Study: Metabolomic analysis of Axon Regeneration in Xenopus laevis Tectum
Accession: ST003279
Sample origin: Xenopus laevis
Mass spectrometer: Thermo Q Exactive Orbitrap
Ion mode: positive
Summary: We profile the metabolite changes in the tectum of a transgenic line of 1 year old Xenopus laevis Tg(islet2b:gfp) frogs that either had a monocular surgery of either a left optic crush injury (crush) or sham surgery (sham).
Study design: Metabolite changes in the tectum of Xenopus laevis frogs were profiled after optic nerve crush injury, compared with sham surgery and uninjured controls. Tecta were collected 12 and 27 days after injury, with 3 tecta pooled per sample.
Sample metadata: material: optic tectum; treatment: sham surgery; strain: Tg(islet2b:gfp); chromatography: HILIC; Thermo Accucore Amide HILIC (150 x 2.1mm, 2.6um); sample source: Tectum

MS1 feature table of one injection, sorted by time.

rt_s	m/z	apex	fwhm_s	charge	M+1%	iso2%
58	118.123	1.1e6	4	-	-	-
58	318.291	1.1e6	4	1	19	33
58	263.088	1.0e6	4	1	19	-
58	398.240	1.0e6	4	1	19	-
58	144.982	9.7e5	4	-	-	-
58	353.144	9.4e5	4	1	34	-
58	346.309	9.2e5	4	1	23	-
58	340.320	7.3e5	4	1	16	-
58	457.276	7.2e5	4	1	23	-
58	305.156	7.0e5	4	-	-	-
58	87.100	6.9e5	4	-	-	-
58	597.338	6.5e5	4	1	23	-
58	479.358	6.4e5	4	1	28	-
58	119.118	6.2e5	4	-	-	-
58	482.404	6.2e5	6	1	24	-
58	179.063	6.1e5	4	-	-	-
58	228.268	6.1e5	4	-	-	-
58	368.351	5.9e5	4	-	-	-
58	132.102	5.8e5	4	-	-	-
58	132.003	5.7e5	4	-	-	-
58	155.144	5.7e5	4	-	-	-
58	553.312	5.7e5	4	-	-	-
58	261.130	5.6e5	4	-	-	-
58	153.138	5.6e5	4	-	-	-
58	443.333	5.5e5	4	1	17	-
58	116.107	5.4e5	4	-	-	-
58	516.294	5.3e5	4	-	-	-
58	208.117	5.3e5	4	-	-	-
58	95.061	5.2e5	4	-	-	-
58	81.045	5.2e5	4	-	-	-
58	326.377	5.2e5	4	-	-	-
58	296.294	5.2e5	4	1	25	-
58	318.278	5.0e5	4	1	27	-
58	314.304	5.0e5	4	-	-	-
58	312.289	5.0e5	4	1	25	-
58	349.182	4.9e5	4	-	-	-
58	454.372	4.8e5	5	-	-	-
58	118.086	4.7e5	4	-	-	-
58	487.359	4.7e5	4	-	-	-
58	217.104	4.7e5	4	-	-	-
58	477.342	4.6e5	4	-	-	-
58	512.414	4.6e5	5	-	-	-
58	493.312	4.6e5	4	1	27	-
58	146.980	4.6e5	4	-	-	-
58	641.365	4.6e5	4	1	43	-
58	173.107	4.6e5	4	-	-	-
58	631.299	4.5e5	4	1	41	45
58	356.315	4.5e5	4	-	-	-
58	365.156	4.4e5	4	-	-	-
58	498.399	4.4e5	10	-	-	-
58	414.214	4.3e5	4	-	-	-
58	461.347	4.2e5	4	-	-	-
58	270.278	4.1e5	4	-	-	-
58	409.182	4.1e5	4	-	-	-
58	453.208	4.1e5	4	-	-	-
58	587.273	4.0e5	4	-	-	-
58	459.328	4.0e5	4	1	28	-
58	348.325	3.9e5	4	-	-	-
58	277.113	3.8e5	4	1	22	-
58	429.318	3.8e5	4	-	-	-
58	424.362	3.8e5	4	-	-	-
58	141.138	3.7e5	4	-	-	-
58	542.425	3.7e5	9	-	-	-
58	321.130	3.6e5	4	-	-	-
58	219.095	3.6e5	4	-	-	-
58	484.383	3.6e5	6	1	24	-
58	543.247	3.6e5	4	-	-	-
58	220.090	3.6e5	4	-	-	-
58	410.346	3.5e5	4	-	-	-
58	415.302	3.5e5	4	-	-	-
58	518.310	3.4e5	4	-	-	-
58	675.325	3.4e5	4	-	-	-
58	393.208	3.4e5	4	-	-	-
58	503.333	3.3e5	4	1	26	-
58	449.286	3.3e5	4	-	-	-
58	242.284	3.3e5	4	-	-	-
58	440.357	3.2e5	6	-	-	-
58	123.079	3.2e5	4	-	-	-
58	473.344	3.1e5	4	-	-	-
58	121.974	3.1e5	4	-	-	-
58	509.286	3.0e5	4	-	-	-
58	685.391	3.0e5	4	-	-	-
58	277.104	3.0e5	4	-	-	-
58	519.328	3.0e5	4	-	-	-
58	527.273	2.9e5	4	-	-	-
58	473.250	2.8e5	4	-	-	-
58	401.286	2.8e5	4	-	-	-
58	547.359	2.8e5	4	1	32	-
58	483.247	2.8e5	4	-	-	-
58	399.307	2.7e5	4	-	-	-
58	533.343	2.7e5	4	-	-	-
58	160.133	2.7e5	4	-	-	-
58	273.167	2.7e5	4	-	-	-
58	528.409	2.7e5	9	-	-	-
58	396.331	2.7e5	5	-	-	-
58	531.385	2.6e5	4	-	-	-
58	614.482	2.6e5	10	1	31	-
58	591.385	2.6e5	4	-	-	-
58	302.283	2.6e5	4	-	-	-
58	438.196	2.5e5	5	-	-	-
58	188.164	2.5e5	4	-	-	-
58	517.370	2.4e5	4	-	-	-
58	445.312	2.4e5	4	-	-	-
58	503.354	2.4e5	4	-	-	-
58	575.411	2.4e5	4	-	-	-
58	719.351	2.4e5	4	-	-	-
58	625.390	2.4e5	4	-	-	-
58	497.234	2.3e5	4	-	-	-
58	221.074	2.3e5	4	-	-	-
58	300.124	2.3e5	4	-	-	-
58	475.302	2.3e5	4	-	-	-
58	505.312	2.3e5	4	-	-	-
58	193.181	2.2e5	4	-	-	-
58	91.054	2.2e5	4	-	-	-
58	172.169	2.2e5	4	-	-	-
58	129.138	2.2e5	4	-	-	-
58	459.307	2.1e5	4	1	33	-
58	204.059	2.1e5	5	-	-	-
58	81.988	2.1e5	6	-	-	-
58	563.354	2.1e5	5	-	-	-
58	368.424	2.1e5	4	-	-	-
58	600.466	2.1e5	9	-	-	-
58	547.380	2.0e5	4	-	-	-
58	374.341	2.0e5	4	-	-	-
58	330.315	2.0e5	4	-	-	-
58	586.451	2.0e5	10	1	45	-
58	150.127	2.0e5	4	-	-	-
58	380.336	2.0e5	4	-	-	-
58	577.370	2.0e5	4	-	-	-
58	461.286	2.0e5	4	-	-	-
58	174.148	2.0e5	4	-	-	-
58	414.335	1.9e5	4	-	-	-
58	489.317	1.8e5	4	-	-	-
58	729.417	1.8e5	4	-	-	-
58	615.325	1.8e5	4	-	-	-
58	589.270	1.8e5	4	-	-	-
58	186.185	1.8e5	4	-	-	-
58	212.149	1.8e5	4	-	-	-
58	137.046	1.8e5	4	-	-	-
58	431.276	1.8e5	4	-	-	-
58	572.435	1.8e5	6	-	-	-
58	271.274	1.8e5	4	-	-	-
58	254.284	1.8e5	4	-	-	-
58	621.438	1.8e5	4	-	-	-
58	337.145	1.7e5	4	-	-	-
58	483.164	1.7e5	6	1	14	-
58	370.367	1.7e5	4	-	-	-
58	541.261	1.7e5	4	-	-	-
58	164.040	1.6e5	5	-	-	-
58	371.276	1.6e5	4	-	-	-
58	342.101	1.6e5	5	-	-	-
58	669.417	1.6e5	4	-	-	-
58	352.305	1.6e5	5	-	-	-
58	385.291	1.6e5	4	-	-	-
58	561.396	1.6e5	4	-	-	-
58	635.411	1.6e5	4	-	-	-
58	200.200	1.6e5	4	-	-	-
58	228.232	1.5e5	4	-	-	-
58	658.508	1.5e5	10	-	-	-
58	172.979	1.5e5	4	-	-	-
58	607.380	1.5e5	4	-	-	-
58	439.381	1.5e5	4	-	-	-
58	242.247	1.5e5	8	-	-	-
58	659.352	1.5e5	4	-	-	-
58	195.122	1.5e5	4	-	-	-
58	251.185	1.5e5	4	-	-	-
58	127.123	1.5e5	4	-	-	-
58	390.335	1.5e5	3	-	-	-
58	421.231	1.4e5	4	-	-	-
58	231.127	1.4e5	6	-	-	-
58	571.459	1.4e5	6	-	-	-
58	489.338	1.4e5	4	-	-	-
58	699.537	1.4e5	5	-	-	-
58	549.339	1.4e5	4	-	-	-
58	258.278	1.4e5	4	-	-	-
58	357.260	1.4e5	4	-	-	-
58	630.477	1.3e5	6	1	24	-
58	308.027	1.3e5	4	-	-	-
58	387.086	1.3e5	4	-	-	-
58	619.437	1.3e5	4	-	-	-
58	621.396	1.3e5	4	-	-	-
58	644.493	1.3e5	10	1	18	-
58	148.993	1.3e5	5	-	-	-
58	545.244	1.2e5	4	-	-	-
58	703.378	1.2e5	4	-	-	-
58	538.342	1.2e5	4	-	-	-
58	136.112	1.2e5	4	-	-	-
58	144.138	1.2e5	10	-	-	-
58	665.465	1.2e5	5	-	-	-
58	529.270	1.2e5	4	-	-	-
58	122.096	1.2e5	5	-	-	-
58	533.365	1.2e5	5	-	-	-
58	301.074	1.2e5	4	-	-	-
58	277.082	1.1e5	8	-	-	-
58	140.068	1.1e5	4	-	-	-
58	120.081	1.1e5	5	-	-	-
58	540.445	1.1e5	8	-	-	-
58	608.383	1.1e5	6	-	-	-
58	104.105	1.1e5	8	-	-	-
58	295.100	1.1e5	4	-	-	-
58	445.291	1.1e5	4	-	-	-
58	384.346	1.1e5	4	-	-	-
58	434.243	1.1e5	4	-	-	-
58	367.104	1.1e5	8	-	-	-
58	165.138	1.0e5	4	-	-	-
58	685.434	1.0e5	8	-	-	-
68	74.097	2.8e5	4	-	-	-
74	146.117	3.4e5	6	-	-	-
76	300.325	1.3e6	4	1	20	-
76	279.092	1.1e6	4	1	17	-
76	360.361	9.9e5	4	1	25	-
76	282.315	9.6e5	4	1	17	24
76	342.336	8.4e5	4	1	23	-
76	256.175	7.8e5	4	1	12	-
76	393.285	7.5e5	4	1	26	-
76	318.291	7.4e5	4	1	19	26
76	261.130	7.4e5	4	1	11	-
76	300.201	7.0e5	4	1	13	-
76	233.201	6.6e5	4	1	17	-
76	432.237	6.6e5	4	1	25	-
76	206.082	6.0e5	4	-	-	-
76	123.055	5.9e5	4	-	-	-
76	305.156	5.8e5	4	1	14	-
76	263.088	5.6e5	4	1	16	-
76	344.227	5.4e5	4	1	16	-
76	460.268	5.1e5	4	1	30	-
76	346.309	4.7e5	4	1	25	-
76	353.144	4.6e5	4	1	27	-
76	430.242	4.6e5	4	1	28	-
76	144.982	4.5e5	4	-	-	-
76	217.104	4.5e5	4	1	8	-
76	118.123	4.3e5	4	-	-	-
76	421.316	4.2e5	4	1	22	-
76	576.409	3.9e5	4	1	35	-
76	432.279	3.9e5	4	1	19	-
76	340.320	3.8e5	4	1	21	-
76	532.383	3.7e5	4	1	29	-
76	299.120	3.6e5	4	1	24	-
76	462.348	3.6e5	4	1	29	34
76	228.268	3.5e5	4	1	18	-
76	488.356	3.4e5	4	1	24	-
76	326.377	3.3e5	4	1	19	-
76	620.435	3.3e5	4	1	44	-
76	452.320	3.3e5	4	1	28	-
76	212.149	3.2e5	4	-	-	-
76	566.344	3.2e5	4	1	31	37
76	476.305	3.1e5	4	1	17	-
76	220.090	3.1e5	4	-	-	-
76	610.370	3.1e5	4	1	35	28
76	368.351	3.0e5	4	1	23	-
76	208.117	3.0e5	4	-	-	-
76	349.182	3.0e5	4	1	18	-
76	318.278	3.0e5	4	1	25	-
76	314.304	2.9e5	4	1	22	-
76	321.130	2.8e5	4	-	-	-
76	526.430	2.7e5	4	1	30	-
76	654.396	2.7e5	4	1	27	33
76	482.404	2.7e5	4	1	28	-
76	195.122	2.7e5	4	-	-	-
76	277.104	2.6e5	4	-	-	-
76	398.240	2.6e5	4	1	22	-
76	522.318	2.6e5	4	1	17	29
76	312.289	2.6e5	4	-	-	-
76	179.063	2.6e5	4	-	-	-
76	239.148	2.5e5	4	-	-	-
76	296.294	2.5e5	4	-	-	-
76	664.461	2.4e5	4	1	43	-
76	493.312	2.4e5	4	-	-	-
76	139.123	2.3e5	4	-	-	-
76	132.003	2.3e5	4	-	-	-
76	597.338	2.3e5	4	1	25	-
76	270.278	2.3e5	4	-	-	-
76	454.372	2.3e5	4	1	27	-
76	498.398	2.2e5	4	1	28	-
76	111.092	2.2e5	4	-	-	-
76	155.144	2.2e5	4	-	-	-
76	141.138	2.2e5	4	-	-	-
76	148.993	2.2e5	4	-	-	-
76	125.107	2.2e5	4	-	-	-
76	365.156	2.2e5	4	-	-	-
76	438.378	2.1e5	4	1	24	-
76	207.075	2.1e5	4	-	-	-
76	698.422	2.1e5	4	1	40	32
76	348.325	2.1e5	4	1	32	18
76	116.107	2.1e5	4	-	-	-
76	468.388	2.1e5	4	-	-	-
76	153.138	2.0e5	4	-	-	-
76	512.414	2.0e5	4	1	29	-
76	273.166	2.0e5	4	-	-	-
76	641.364	2.0e5	4	1	30	-
76	204.059	2.0e5	4	-	-	-
76	457.276	1.9e5	4	-	-	-
76	443.333	1.9e5	4	-	-	-
76	570.456	1.9e5	4	1	44	-
76	277.113	1.9e5	4	-	-	-
76	520.331	1.9e5	4	1	28	-
76	453.166	1.8e5	4	1	25	-
76	203.175	1.8e5	4	-	-	-
76	119.118	1.8e5	4	-	-	-
76	366.291	1.8e5	4	1	24	24
76	242.283	1.8e5	4	-	-	-
76	478.292	1.8e5	4	1	22	30
76	393.208	1.8e5	4	-	-	-
76	631.299	1.8e5	4	-	-	-
76	409.182	1.8e5	4	-	-	-
76	587.273	1.8e5	4	1	35	30
76	313.320	1.8e5	4	1	22	-
76	542.424	1.7e5	4	1	32	-
76	553.312	1.7e5	4	1	39	-
76	614.482	1.7e5	4	-	-	-
76	118.086	1.7e5	4	-	-	-
76	173.107	1.7e5	4	-	-	-
76	146.980	1.7e5	4	-	-	-
76	437.192	1.7e5	4	-	-	-
76	449.286	1.7e5	4	-	-	-
76	708.487	1.6e5	4	1	30	-
76	424.362	1.6e5	4	-	-	-
76	394.352	1.6e5	4	-	-	-
76	231.127	1.6e5	4	-	-	-
76	356.315	1.6e5	4	-	-	-
76	537.338	1.6e5	4	-	-	-
76	132.102	1.6e5	4	-	-	-
76	399.249	1.6e5	4	-	-	-
76	527.273	1.6e5	4	1	23	-
76	268.211	1.5e5	4	-	-	-
76	285.289	1.5e5	4	-	-	-
76	680.478	1.5e5	4	1	62	-
76	453.208	1.5e5	4	-	-	-
76	487.359	1.5e5	4	-	-	-
76	440.357	1.5e5	4	-	-	-
76	219.094	1.5e5	4	-	-	-
76	543.247	1.5e5	4	-	-	-
76	556.440	1.5e5	4	1	32	-
76	484.383	1.5e5	4	1	28	-
76	410.346	1.5e5	4	1	33	-
76	146.018	1.4e5	4	-	-	-
76	708.509	1.4e5	4	1	44	-
76	509.286	1.4e5	4	-	-	-
76	328.232	1.4e5	4	-	-	-
76	564.357	1.4e5	4	-	-	-
76	479.358	1.4e5	4	-	-	-
76	368.424	1.4e5	4	-	-	-
76	299.305	1.4e5	4	-	-	-
76	586.450	1.3e5	4	1	35	-
76	437.234	1.3e5	4	-	-	-
76	444.330	1.3e5	4	1	42	-
76	459.328	1.3e5	4	-	-	-
76	675.325	1.3e5	4	1	35	36
76	271.274	1.3e5	4	-	-	-
76	338.260	1.3e5	4	1	34	40
76	366.320	1.3e5	4	-	-	-
76	685.390	1.2e5	4	-	-	-
76	571.299	1.2e5	4	-	-	-
76	330.314	1.2e5	4	-	-	-
76	477.342	1.2e5	4	-	-	-
76	528.409	1.2e5	4	1	39	-
76	199.101	1.2e5	4	-	-	-
76	396.331	1.2e5	4	1	30	-
76	160.133	1.2e5	4	-	-	-
76	625.390	1.2e5	4	-	-	-
76	147.121	1.1e5	4	-	-	-
76	659.581	1.1e5	4	1	48	-
76	380.336	1.1e5	4	-	-	-
76	483.247	1.1e5	4	-	-	-
76	285.327	1.1e5	4	-	-	-
76	540.424	1.1e5	4	-	-	-
76	91.054	1.1e5	4	-	-	-
76	572.435	1.1e5	4	-	-	-
76	251.185	1.1e5	4	-	-	-
76	337.145	1.1e5	4	-	-	-
76	581.364	1.1e5	4	1	41	-
76	547.359	1.1e5	4	-	-	-
76	220.079	1.1e5	4	-	-	-
76	258.278	1.1e5	4	-	-	-
76	473.263	1.1e5	4	1	47	-
76	644.492	1.1e5	4	-	-	-
76	233.078	1.1e5	4	-	-	-
76	324.150	1.1e5	4	-	-	-
76	158.154	1.0e5	4	-	-	-
76	473.343	1.0e5	4	-	-	-
77	74.097	1.2e6	6	1	5	-
77	83.061	8.3e5	7	1	4	-
77	88.112	5.9e5	6	-	-	-
77	105.110	4.5e5	6	-	-	-
77	79.990	4.1e5	7	-	-	-
77	95.061	1.6e5	7	-	-	-
77	81.045	1.5e5	6	-	-	-
77	123.079	1.4e5	6	-	-	-
83	123.055	1.0e6	4	1	7	-
83	540.424	1.9e5	4	-	-	-
83	516.294	1.3e5	4	-	-	-
83	709.513	1.2e5	4	-	-	-
83	867.522	1.1e5	4	-	-	-
83	495.089	1.1e5	7	-	-	-
87	179.063	1.3e6	4	-	-	-
87	498.398	1.3e6	4	1	23	-
87	160.133	1.3e6	5	-	-	-
87	268.211	1.3e6	4	-	-	-
87	449.286	1.3e6	5	-	-	-
87	368.424	1.3e6	4	-	-	-
